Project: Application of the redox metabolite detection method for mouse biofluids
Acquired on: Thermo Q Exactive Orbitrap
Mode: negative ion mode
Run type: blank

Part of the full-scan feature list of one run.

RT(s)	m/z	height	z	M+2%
974	166.044	1.9e4	-	-
974	164.940	1.5e4	-	-
974	156.940	1.3e4	-	-
974	239.129	1.2e4	-	-
974	164.035	1.2e4	-	-
976	265.164	2.1e4	-	-
976	166.015	1.6e4	-	-
976	212.002	1.6e4	-	-
976	121.066	1.4e4	-	-
976	370.853	1.3e4	-	-
976	269.212	1.3e4	-	-
976	236.105	1.3e4	-	-
977	130.095	2.1e4	-	-
977	174.954	2.0e4	-	-
977	139.015	1.8e4	-	-
977	355.878	1.6e4	-	-
977	213.150	1.5e4	-	-
977	201.077	1.5e4	-	-
977	152.989	1.4e4	-	-
979	105.056	2.7e4	-	-
979	123.056	2.1e4	-	-
979	163.040	1.6e4	-	-
980	151.051	1.8e4	-	-
980	235.905	1.7e4	-	-
980	170.082	1.4e4	-	-
980	139.040	1.3e4	-	-
980	191.108	1.2e4	-	-
980	254.926	1.2e4	-	-
982	242.221	1.5e4	-	-
982	297.917	1.4e4	-	-
982	108.046	1.3e4	-	-
982	240.059	1.3e4	-	-
982	257.925	1.3e4	-	-
982	382.866	1.2e4	-	-
983	116.072	1.5e4	-	-
983	168.949	1.3e4	-	-
983	234.150	1.2e4	-	-
983	247.912	1.2e4	-	-
983	482.825	1.2e4	-	-
985	89.043	2.0e4	-	-
